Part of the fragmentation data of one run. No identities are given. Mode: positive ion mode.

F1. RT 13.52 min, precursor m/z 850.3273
-----
167.0752 ... 17
207.0529 ... 6
223.0922 ... 18
225.0708 ... 24
233.0237 ... 7
285.0421 ... 34
285.1355 ... 8
286.0520 ... 6
288.2227 ... 6
296.8495 ... 7
298.1190 ... 10
299.1008 ... 20
300.1006 ... 6
301.0844 ... 10
303.0573 ... 10
332.2094 ... 8
342.0612 ... 6
345.0263 ... 6
355.0191 ... 6
355.1132 ... 100
356.1153 ... 30
357.1044 ... 25
359.0779 ... 34
360.0673 ... 16
361.0869 ... 6
371.1485 ... 40
373.1456 ... 12
417.0863 ... 6
429.1375 ... 28
430.1391 ... 12
431.1298 ... 11
434.2717 ... 6
449.2158 ... 8
500.2195 ... 6
503.1610 ... 10
822.6384 ... 6
-----

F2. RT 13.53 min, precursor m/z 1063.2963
-----
167.0744 ... 6
222.0424 ... 5
285.0364 ... 7
299.1001 ... 6
300.0948 ... 7
314.1172 ... 4
355.1042 ... 11
356.1056 ... 4
358.1273 ... 5
360.0652 ... 8
419.0520 ... 4
429.1406 ... 5
436.2516 ... 5
441.4168 ... 5
465.0647 ... 4
475.0793 ... 5
536.0248 ... 7
541.1913 ... 5
541.2738 ... 5
616.2050 ... 5
1003.2910 ... 12
1003.3673 ... 100
1003.7247 ... 6
1004.3660 ... 81
1005.2487 ... 5
1005.2811 ... 6
1005.3657 ... 94
1006.2771 ... 5
1006.3619 ... 40
1007.2478 ... 4
1007.3228 ... 9
1007.3912 ... 13
1008.3788 ... 11
1009.3451 ... 5
1061.3380 ... 11
-----

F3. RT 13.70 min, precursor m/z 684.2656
-----
149.0626 ... 12
167.0742 ... 42
168.0783 ... 7
221.1104 ... 10
225.0701 ... 52
226.0685 ... 12
239.1230 ... 60
240.1241 ... 18
241.1216 ... 7
281.0872 ... 10
285.0457 ... 17
299.1000 ... 26
300.1002 ... 13
313.1538 ... 7
327.0065 ... 7
341.0588 ... 32
342.0595 ... 9
343.0703 ... 7
355.1139 ... 83
356.1132 ... 32
357.1099 ... 11
359.0726 ... 100
360.0716 ... 44
361.0692 ... 24
373.1321 ... 9
401.0250 ... 6
419.0394 ... 11
429.1402 ... 81
430.1419 ... 20
431.1399 ... 23
475.0667 ... 9
489.1141 ... 8
495.3185 ... 7
496.3265 ... 6
681.3495 ... 8
682.3538 ... 9
-----

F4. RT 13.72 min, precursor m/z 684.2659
-----
149.0635 ... 14
167.0745 ... 28
221.1109 ... 9
223.0869 ... 5
225.0695 ... 34
226.0703 ... 7
239.1233 ... 47
240.1248 ... 9
241.1234 ... 6
281.0874 ... 6
285.0446 ... 15
299.0980 ... 29
300.0974 ... 6
301.0947 ... 5
303.0547 ... 5
341.0596 ... 21
342.0607 ... 5
343.0546 ... 7
355.1143 ... 46
356.1144 ... 13
357.1122 ... 12
359.0727 ... 100
360.0728 ... 33
361.0717 ... 20
401.0322 ... 5
419.0485 ... 11
420.0481 ... 4
429.1411 ... 47
430.1413 ... 22
431.1390 ... 9
-----

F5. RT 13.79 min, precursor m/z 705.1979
-----
137.0312 ... 83
145.1400 ... 62
223.1240 ... 66
226.0389 ... 89
228.0346 ... 92
238.8803 ... 64
243.0141 ... 69
251.1591 ... 93
297.0884 ... 71
307.1695 ... 64
307.2091 ... 83
341.0634 ... 63
355.2440 ... 73
366.1180 ... 88
381.0445 ... 65
440.2144 ... 65
447.2650 ... 91
448.0790 ... 65
469.2508 ... 100
475.3873 ... 84
492.2990 ... 64
495.3253 ... 64
498.0637 ... 94
515.4946 ... 80
516.0494 ... 64
517.3500 ... 84
552.4603 ... 86
635.1457 ... 81
648.5402 ... 68
657.5513 ... 81
682.0492 ... 69
701.6605 ... 75
701.7131 ... 85
703.5199 ... 95
703.5972 ... 88
703.6547 ... 66
-----

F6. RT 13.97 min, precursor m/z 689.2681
-----
167.0749 ... 27
168.0781 ... 17
169.0731 ... 13
221.1138 ... 16
223.1136 ... 11
225.0694 ... 40
226.0686 ... 17
227.0703 ... 20
239.1241 ... 56
240.1256 ... 21
241.1224 ... 21
285.0431 ... 18
286.0437 ... 14
287.0382 ... 23
299.0977 ... 31
300.1002 ... 23
301.0947 ... 19
341.0580 ... 22
343.0594 ... 25
344.0592 ... 13
355.1169 ... 40
356.1143 ... 43
357.1124 ... 46
358.1099 ... 19
359.0758 ... 61
360.0723 ... 60
361.0697 ... 100
362.0713 ... 33
363.0690 ... 14
421.0470 ... 12
429.1387 ... 27
430.1357 ... 27
431.1398 ... 54
432.1355 ... 32
433.1364 ... 12
686.5208 ... 15
-----

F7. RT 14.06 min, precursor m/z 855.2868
-----
131.0237 ... 20
148.9556 ... 25
159.9937 ... 22
175.0578 ... 27
206.9180 ... 23
216.9472 ... 34
218.9466 ... 70
221.1078 ... 28
223.0877 ... 57
226.0684 ... 22
226.9796 ... 96
248.0144 ... 33
251.0696 ... 20
267.0065 ... 22
285.0478 ... 27
287.0365 ... 26
298.0522 ... 20
299.0971 ... 22
300.1033 ... 32
301.1030 ... 21
319.0553 ... 30
355.1119 ... 100
356.1121 ... 25
357.1129 ... 30
359.0717 ... 25
360.0722 ... 56
375.1246 ... 34
387.0575 ... 24
401.0381 ... 23
431.1382 ... 47
432.1324 ... 22
432.1525 ... 25
443.2219 ... 21
602.9785 ... 20
851.8610 ... 24
852.6453 ... 23
-----

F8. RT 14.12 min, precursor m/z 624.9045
-----
158.9826 ... 16
216.9500 ... 16
226.9804 ... 22
352.9450 ... 4
476.0512 ... 5
540.0754 ... 9
622.1068 ... 100
623.1107 ... 20
-----

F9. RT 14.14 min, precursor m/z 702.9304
-----
158.9815 ... 25
226.9787 ... 100
227.9781 ... 5
294.9732 ... 8
362.9722 ... 17
430.9680 ... 10
-----

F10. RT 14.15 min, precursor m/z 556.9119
-----
123.0574 ... 10
126.8575 ... 5
147.0160 ... 4
151.0281 ... 4
154.9883 ... 4
157.0207 ... 5
158.9830 ... 73
173.0749 ... 4
183.0209 ... 4
216.9497 ... 100
218.9459 ... 19
226.9782 ... 56
238.0468 ... 5
245.0354 ... 4
272.9746 ... 4
283.0090 ... 5
285.0714 ... 4
288.2279 ... 5
300.9785 ... 5
305.2928 ... 5
325.0772 ... 4
352.9316 ... 8
355.1745 ... 4
379.0854 ... 6
393.4054 ... 5
431.9825 ... 5
545.4196 ... 5
554.4080 ... 8
554.5133 ... 6
554.8907 ... 5
-----

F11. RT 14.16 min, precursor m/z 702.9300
-----
158.9826 ... 16
226.9779 ... 100
227.9825 ... 4
294.9767 ... 5
362.9674 ... 14
430.9641 ... 6
-----

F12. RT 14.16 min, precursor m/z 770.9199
-----
158.9819 ... 14
226.9783 ... 100
227.9837 ... 5
294.9715 ... 6
362.9697 ... 25
430.9673 ... 15
-----

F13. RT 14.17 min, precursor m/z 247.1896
-----
124.1012 ... 100
124.1264 ... 7
125.0956 ... 6
148.1027 ... 16
158.0293 ... 5
161.1211 ... 6
164.1099 ... 6
165.1309 ... 14
189.1466 ... 9
190.1207 ... 5
201.1428 ... 6
228.2647 ... 5
230.1734 ... 5
245.2150 ... 4
245.2465 ... 6
-----

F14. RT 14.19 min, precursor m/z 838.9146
-----
158.9803 ... 8
226.9784 ... 100
294.9760 ... 13
362.9711 ... 46
430.9674 ... 41
498.9619 ... 13
566.9536 ... 6
-----

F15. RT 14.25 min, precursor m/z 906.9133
-----
140.0833 ... 4
158.9808 ... 16
216.9569 ... 4
226.9783 ... 100
294.9742 ... 7
362.9710 ... 39
430.9607 ... 34
498.9599 ... 13
566.9563 ... 9
774.5976 ... 5
-----

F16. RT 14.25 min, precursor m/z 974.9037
-----
120.0179 ... 8
140.0851 ... 14
158.9821 ... 26
190.9356 ... 8
226.9779 ... 100
230.0715 ... 8
242.9478 ... 11
289.1293 ... 8
300.9195 ... 9
345.1525 ... 7
362.9724 ... 56
363.9644 ... 12
378.2121 ... 8
378.3384 ... 9
403.3219 ... 12
412.1742 ... 8
430.9676 ... 55
443.2718 ... 7
448.1550 ... 8
451.9235 ... 7
452.0548 ... 7
467.0069 ... 9
488.9264 ... 8
498.9648 ... 23
507.2445 ... 8
523.0467 ... 8
545.0858 ... 7
549.5639 ... 8
566.9410 ... 10
604.1115 ... 8
706.9752 ... 8
748.5729 ... 11
769.4952 ... 8
847.6175 ... 9
860.1763 ... 7
918.7910 ... 8
-----

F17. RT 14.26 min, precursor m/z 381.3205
-----
103.1361 ... 5
112.0893 ... 13
126.1046 ... 26
178.1096 ... 8
178.1439 ... 4
179.1355 ... 4
180.1214 ... 7
182.1386 ... 5
206.1443 ... 17
207.1412 ... 5
225.1833 ... 13
226.1906 ... 4
234.1398 ... 57
235.1411 ... 13
236.1565 ... 18
263.1708 ... 14
265.1901 ... 7
279.2003 ... 16
280.2123 ... 5
291.2035 ... 93
292.2075 ... 25
293.2174 ... 8
306.2568 ... 8
308.2355 ... 7
320.2343 ... 5
322.2528 ... 12
336.2703 ... 100
337.2757 ... 19
-----

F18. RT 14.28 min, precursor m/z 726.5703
-----
97.1143 ... 6
120.9799 ... 93
123.1348 ... 8
128.9695 ... 7
149.1502 ... 10
164.0292 ... 100
182.0494 ... 8
200.9709 ... 9
213.0763 ... 7
226.9772 ... 18
233.2503 ... 6
251.2765 ... 7
265.2798 ... 7
294.3250 ... 10
357.1947 ... 6
385.1580 ... 7
395.8100 ... 8
415.2709 ... 9
427.2805 ... 14
428.2838 ... 10
429.3209 ... 8
470.3333 ... 8
530.0463 ... 7
563.5716 ... 96
564.5739 ... 39
565.5870 ... 9
585.5601 ... 94
586.5590 ... 37
587.5722 ... 24
589.5894 ... 72
663.9155 ... 8
683.5454 ... 43
684.5443 ... 25
701.7913 ... 9
708.1659 ... 7
723.4344 ... 7
-----

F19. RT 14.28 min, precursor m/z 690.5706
-----
98.1198 ... 4
109.1154 ... 6
121.1155 ... 7
135.1343 ... 5
137.1487 ... 4
237.2514 ... 11
239.2646 ... 9
280.2980 ... 10
549.5525 ... 100
550.5544 ... 36
551.5675 ... 18
552.5652 ... 6
-----

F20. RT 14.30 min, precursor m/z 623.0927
-----
247.9622 ... 5
269.9667 ... 8
287.9800 ... 8
289.9790 ... 9
291.9723 ... 7
309.9950 ... 5
329.9952 ... 6
331.9951 ... 17
350.0136 ... 5
352.0097 ... 10
352.9874 ... 7
392.0161 ... 5
394.0133 ... 24
412.0268 ... 6
414.0252 ... 14
416.0186 ... 13
456.0411 ... 19
458.0330 ... 8
476.0510 ... 25
478.0444 ... 44
479.0424 ... 10
540.0724 ... 100
541.0704 ... 15
558.0829 ... 43
559.0850 ... 5
-----

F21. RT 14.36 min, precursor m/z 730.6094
-----
107.0979 ... 6
110.0804 ... 6
133.9954 ... 6
135.1349 ... 6
138.1516 ... 5
163.1366 ... 5
164.0291 ... 7
201.0173 ... 5
209.1117 ... 7
250.2873 ... 5
302.2052 ... 7
385.0856 ... 5
396.0986 ... 6
400.1342 ... 6
417.1398 ... 5
432.6803 ... 6
437.7015 ... 6
449.2440 ... 5
528.0404 ... 6
533.0363 ... 5
537.5416 ... 6
555.9313 ... 5
564.5714 ... 11
565.3066 ... 6
579.2731 ... 5
589.5886 ... 100
590.5914 ... 11
591.6064 ... 18
596.7343 ... 5
611.1747 ... 6
618.0713 ... 6
662.3108 ... 5
673.2997 ... 5
691.2324 ... 7
700.0486 ... 5
727.5988 ... 7
-----

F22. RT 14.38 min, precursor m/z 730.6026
-----
95.0951 ... 6
109.1120 ... 6
123.1254 ... 8
133.0071 ... 6
171.0994 ... 7
208.1176 ... 6
219.1534 ... 6
234.1783 ... 8
235.0310 ... 8
265.2797 ... 5
294.3206 ... 6
339.3376 ... 9
357.6701 ... 6
359.2814 ... 5
387.8492 ... 5
409.0368 ... 5
433.2404 ... 6
436.1136 ... 7
439.5399 ... 6
440.3345 ... 5
461.3123 ... 5
469.7473 ... 6
484.0124 ... 5
548.8350 ... 5
567.0457 ... 6
573.0911 ... 7
583.1950 ... 6
585.7980 ... 5
589.5894 ... 100
590.5982 ... 25
591.5950 ... 15
592.8240 ... 6
599.2454 ... 5
653.0522 ... 5
712.5530 ... 8
713.4443 ... 7
-----

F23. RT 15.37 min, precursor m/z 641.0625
-----
130.0866 ... 53
133.1233 ... 63
136.0900 ... 100
152.1100 ... 48
158.1113 ... 57
189.1179 ... 52
197.1512 ... 50
286.1079 ... 58
303.9880 ... 58
322.2073 ... 49
341.1953 ... 53
371.6846 ... 62
400.7416 ... 67
421.5000 ... 50
431.2965 ... 49
440.1551 ... 50
453.2362 ... 52
470.9133 ... 64
493.4988 ... 62
497.2522 ... 60
511.2217 ... 51
513.3137 ... 90
520.4614 ... 62
525.9752 ... 51
540.6484 ... 62
542.8128 ... 79
548.7615 ... 52
571.8347 ... 57
576.0304 ... 53
580.9954 ... 58
589.0613 ... 69
590.6521 ... 65
602.0928 ... 87
603.5648 ... 62
611.2697 ... 53
615.9364 ... 65
-----

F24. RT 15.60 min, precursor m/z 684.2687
-----
112.0674 ... 8
128.0854 ... 9
149.0591 ... 10
159.0917 ... 9
169.0592 ... 7
186.1198 ... 8
224.1466 ... 7
236.9820 ... 7
239.1256 ... 14
244.1469 ... 16
310.1455 ... 17
341.0628 ... 7
351.8708 ... 7
357.1023 ... 8
359.0708 ... 12
360.0778 ... 11
361.0771 ... 8
382.7791 ... 12
403.6830 ... 9
411.1270 ... 7
429.1394 ... 9
450.2081 ... 7
457.1376 ... 11
458.2444 ... 7
474.0937 ... 7
481.7829 ... 7
489.1151 ... 8
531.9534 ... 8
556.7109 ... 7
567.2435 ... 8
578.7141 ... 11
582.3643 ... 9
582.8412 ... 8
622.1036 ... 100
655.9864 ... 9
658.7249 ... 7
-----

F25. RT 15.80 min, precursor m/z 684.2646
-----
112.0594 ... 12
166.1406 ... 8
167.0741 ... 10
171.0879 ... 8
187.1275 ... 8
216.0745 ... 7
224.0527 ... 7
225.0634 ... 9
228.1289 ... 8
238.1458 ... 8
239.1216 ... 15
240.1329 ... 8
295.1956 ... 8
299.0954 ... 8
308.1318 ... 11
314.1486 ... 12
341.0635 ... 8
342.0524 ... 10
352.7227 ... 8
355.1051 ... 11
358.1022 ... 7
359.0721 ... 17
360.0690 ... 8
360.0825 ... 10
360.2605 ... 8
362.0696 ... 7
400.7224 ... 8
406.2906 ... 7
530.4937 ... 9
586.0256 ... 8
616.3690 ... 7
622.1064 ... 100
623.1185 ... 22
637.1609 ... 7
644.3481 ... 8
656.1902 ... 8
-----

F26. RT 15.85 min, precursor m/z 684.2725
-----
97.0990 ... 10
147.1374 ... 10
218.1050 ... 8
225.0708 ... 11
233.1510 ... 9
239.1230 ... 8
242.1810 ... 8
281.9873 ... 8
314.1497 ... 15
341.0573 ... 10
353.2356 ... 9
355.0851 ... 8
355.1122 ... 12
359.0722 ... 21
361.0719 ... 8
365.1887 ... 10
387.2591 ... 9
388.2069 ... 11
419.6872 ... 9
431.1414 ... 9
470.1338 ... 9
472.0586 ... 15
514.8301 ... 8
541.0898 ... 8
564.7866 ... 8
595.0669 ... 10
602.0843 ... 8
609.0545 ... 12
611.3332 ... 9
615.3281 ... 9
622.1095 ... 100
622.3216 ... 9
623.0901 ... 12
623.9922 ... 12
629.0925 ... 8
644.3565 ... 10
-----

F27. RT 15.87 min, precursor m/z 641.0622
-----
120.0932 ... 25
126.0751 ... 29
147.1398 ... 25
152.0753 ... 52
203.1615 ... 26
209.1688 ... 25
230.1363 ... 30
273.1771 ... 25
312.0547 ... 29
328.7067 ... 30
329.2576 ... 30
348.0334 ... 25
369.2255 ... 24
407.0423 ... 24
440.9358 ... 23
441.1529 ... 25
445.2511 ... 28
452.3170 ... 26
509.1588 ... 27
515.0499 ... 31
524.9771 ... 26
531.0063 ... 25
537.6590 ... 24
547.2167 ... 27
550.3119 ... 38
553.3865 ... 25
555.7180 ... 28
561.3773 ... 30
561.8434 ... 31
576.2458 ... 26
578.7162 ... 27
585.3074 ... 49
591.2508 ... 27
602.0909 ... 100
624.2358 ... 25
639.3007 ... 24
-----

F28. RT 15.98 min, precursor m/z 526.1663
-----
95.9142 ... 5
113.0687 ... 6
128.0830 ... 5
139.0677 ... 5
149.0668 ... 5
152.0755 ... 100
153.0552 ... 9
153.0750 ... 7
176.0818 ... 9
187.1366 ... 6
192.0708 ... 5
194.0925 ... 24
202.0853 ... 5
206.0976 ... 5
220.1447 ... 5
226.1167 ... 7
248.1070 ... 11
260.0641 ... 6
260.1076 ... 7
278.0901 ... 5
278.1211 ... 33
279.0792 ... 5
294.1276 ... 5
296.1331 ... 15
297.1424 ... 7
314.1477 ... 81
315.1562 ... 17
316.1042 ... 6
331.1958 ... 5
367.2248 ... 5
373.2162 ... 5
418.0558 ... 6
428.1779 ... 7
454.2633 ... 6
465.0602 ... 5
482.2727 ... 5
-----

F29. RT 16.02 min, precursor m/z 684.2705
-----
152.0722 ... 7
166.0865 ... 5
205.1538 ... 7
207.0334 ... 6
225.0706 ... 5
241.1082 ... 6
299.0983 ... 19
300.8896 ... 6
314.1482 ... 7
322.2103 ... 7
355.1149 ... 11
358.1160 ... 5
359.0720 ... 17
361.0696 ... 6
379.0313 ... 6
386.7327 ... 6
405.6586 ... 7
407.2403 ... 6
417.6751 ... 6
424.2409 ... 7
425.0141 ... 6
429.1497 ... 8
447.2614 ... 6
476.0538 ... 5
486.2219 ... 10
495.7634 ... 6
518.2305 ... 6
531.6733 ... 6
538.0100 ... 6
562.9102 ... 7
578.5671 ... 6
579.8319 ... 7
589.3083 ... 5
592.3424 ... 5
622.1008 ... 100
623.1134 ... 15
-----

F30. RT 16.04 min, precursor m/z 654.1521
-----
130.1102 ... 7
136.0770 ... 100
143.0954 ... 7
147.0954 ... 7
156.1024 ... 7
164.1135 ... 7
185.1833 ... 10
186.9987 ... 7
194.0112 ... 7
230.1690 ... 7
257.1221 ... 6
263.1286 ... 6
291.0716 ... 7
291.1700 ... 7
295.1331 ... 8
313.1504 ... 15
329.1019 ... 8
348.1095 ... 26
363.8988 ... 7
364.9950 ... 8
431.1108 ... 7
446.2717 ... 6
456.2604 ... 9
481.2130 ... 7
519.2994 ... 7
522.2858 ... 9
529.2638 ... 8
541.0975 ... 7
551.2944 ... 9
554.1658 ... 7
584.8331 ... 7
594.9549 ... 8
599.6050 ... 7
613.7490 ... 7
622.1200 ... 7
622.6584 ... 7
-----

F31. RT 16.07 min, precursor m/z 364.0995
-----
97.0383 ... 5
133.0254 ... 6
135.0488 ... 5
136.0769 ... 5
152.0741 ... 100
153.0633 ... 8
153.0815 ... 9
178.0508 ... 4
178.0933 ... 23
182.1265 ... 5
206.0949 ... 12
209.0878 ... 5
211.0513 ... 5
216.8770 ... 5
222.9073 ... 4
223.8918 ... 4
225.0329 ... 5
229.9824 ... 4
233.0617 ... 5
233.0997 ... 5
236.0137 ... 6
240.0265 ... 4
240.1226 ... 5
247.9167 ... 10
247.9960 ... 7
248.0841 ... 5
250.0740 ... 6
255.9829 ... 5
267.0707 ... 4
305.1580 ... 9
348.9541 ... 5
-----

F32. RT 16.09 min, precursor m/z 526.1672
-----
152.0741 ... 100
153.0771 ... 5
164.0787 ... 5
176.0764 ... 16
194.0898 ... 31
260.1092 ... 5
278.1217 ... 17
296.1360 ... 14
314.1476 ... 46
315.1498 ... 4
-----

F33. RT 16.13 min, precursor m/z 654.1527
-----
120.0876 ... 13
127.1044 ... 8
136.0774 ... 100
152.0765 ... 24
152.1095 ... 7
209.0789 ... 8
230.1744 ... 7
314.1406 ... 8
314.9990 ... 8
315.0443 ... 9
334.0466 ... 9
348.1196 ... 13
349.1190 ... 11
393.1044 ... 11
408.0707 ... 7
412.9771 ... 7
428.0897 ... 11
428.1947 ... 8
432.1763 ... 8
443.8745 ... 8
453.9094 ... 10
471.2474 ... 9
503.5097 ... 7
509.2204 ... 12
510.7860 ... 7
540.1110 ... 7
549.2886 ... 9
549.5649 ... 7
552.0655 ... 7
577.1535 ... 8
606.7002 ... 7
620.3783 ... 11
622.1070 ... 25
624.6984 ... 8
625.3453 ... 8
652.1396 ... 9
-----

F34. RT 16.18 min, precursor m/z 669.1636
-----
101.0848 ... 7
112.0646 ... 6
145.0614 ... 7
147.0548 ... 8
148.0788 ... 11
152.0736 ... 54
174.0685 ... 6
175.0789 ... 6
177.0117 ... 16
181.0722 ... 7
181.1210 ... 6
193.1460 ... 6
216.1522 ... 6
235.1254 ... 6
340.9023 ... 6
344.1305 ... 6
358.1054 ... 6
359.0702 ... 6
367.1688 ... 6
386.7216 ... 8
391.2818 ... 6
403.1210 ... 6
418.9647 ... 7
420.1269 ... 7
424.0315 ... 6
438.2290 ... 9
480.1636 ... 9
532.6875 ... 8
540.0782 ... 6
545.7726 ... 8
558.0849 ... 7
558.1230 ... 14
564.0864 ... 6
578.9725 ... 7
622.1050 ... 100
623.1130 ... 21
-----

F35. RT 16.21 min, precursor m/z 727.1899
-----
152.0750 ... 100
153.0743 ... 15
364.1080 ... 36
-----

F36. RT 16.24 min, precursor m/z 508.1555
-----
97.0348 ... 6
112.0637 ... 6
127.0488 ... 9
129.0664 ... 6
132.0755 ... 6
136.0799 ... 25
147.8471 ... 5
152.0763 ... 46
153.0589 ... 10
178.0919 ... 9
190.0916 ... 5
199.0887 ... 5
211.1639 ... 6
236.1036 ... 6
238.0899 ... 5
248.1054 ... 6
257.0120 ... 5
260.1107 ... 16
262.1220 ... 8
270.1239 ... 6
278.1255 ... 9
286.1201 ... 7
296.1359 ... 100
296.1794 ... 7
297.1371 ... 8
298.1471 ... 9
300.0764 ... 8
305.1081 ... 6
307.1809 ... 6
310.1300 ... 6
332.0588 ... 7
332.2256 ... 5
392.6728 ... 7
438.2871 ... 7
458.1090 ... 5
461.6926 ... 5
-----

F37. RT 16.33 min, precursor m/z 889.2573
-----
152.0709 ... 33
153.0695 ... 15
189.1431 ... 7
194.0871 ... 19
204.0659 ... 7
211.1393 ... 6
218.0968 ... 6
222.1019 ... 6
308.1457 ... 7
313.1252 ... 7
314.1425 ... 100
358.9757 ... 6
364.1100 ... 29
365.1100 ... 17
386.0859 ... 13
386.1078 ... 12
445.2534 ... 7
484.2568 ... 7
510.0365 ... 9
513.5157 ... 7
526.1844 ... 19
534.2813 ... 7
569.8276 ... 9
581.2013 ... 6
582.9249 ... 7
586.2709 ... 7
611.0816 ... 6
622.2266 ... 6
629.0574 ... 7
636.0473 ... 7
654.0732 ... 6
668.6393 ... 9
711.5966 ... 9
717.5789 ... 7
769.4390 ... 9
793.1837 ... 6
-----

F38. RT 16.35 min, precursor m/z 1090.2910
-----
136.0766 ... 4
151.8084 ... 5
152.0742 ... 32
178.0819 ... 5
364.1113 ... 100
365.1137 ... 8
386.0938 ... 12
630.1592 ... 5
727.2228 ... 22
752.1062 ... 4
842.9792 ... 4
-----

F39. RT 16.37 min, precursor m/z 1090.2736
-----
136.0807 ... 6
152.0749 ... 52
153.0730 ... 8
186.0995 ... 6
226.1054 ... 4
233.0737 ... 5
282.1454 ... 5
302.0253 ... 4
314.1414 ... 6
359.1261 ... 4
364.1105 ... 100
365.1107 ... 7
366.1187 ... 9
379.1018 ... 4
386.0978 ... 4
397.1812 ... 6
428.0992 ... 5
442.2582 ... 6
445.8924 ... 5
527.1814 ... 5
580.2743 ... 4
727.2184 ... 33
728.2189 ... 11
729.2197 ... 9
740.3140 ... 6
764.1680 ... 5
765.1635 ... 7
830.1056 ... 6
877.0616 ... 5
883.6229 ... 5
895.7284 ... 7
896.2556 ... 7
906.0237 ... 6
944.6494 ... 5
950.2357 ... 4
1033.0771 ... 4
-----

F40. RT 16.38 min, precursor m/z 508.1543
-----
99.0553 ... 6
100.0883 ... 7
122.0291 ... 6
130.0990 ... 6
136.0824 ... 10
142.1077 ... 7
152.0761 ... 78
153.0568 ... 9
178.0947 ... 9
204.0826 ... 7
207.0209 ... 6
208.0880 ... 6
218.0931 ... 7
223.1663 ... 7
230.0950 ... 7
250.1274 ... 7
260.1003 ... 11
261.1016 ... 6
262.1317 ... 6
288.0123 ... 8
292.8699 ... 6
296.1341 ... 100
297.1347 ... 12
298.1555 ... 10
299.1749 ... 7
306.1178 ... 6
352.0378 ... 7
362.0494 ... 6
366.3174 ... 7
391.2007 ... 6
394.0178 ... 6
406.4937 ... 6
410.0724 ... 6
433.4621 ... 7
446.4309 ... 7
487.0413 ... 6
-----

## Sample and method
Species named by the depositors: Colostethus panamansis
Acquired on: maXis
Setting: ventral skin
Extract: ethyl acetate
Medium: R2A broth
Title: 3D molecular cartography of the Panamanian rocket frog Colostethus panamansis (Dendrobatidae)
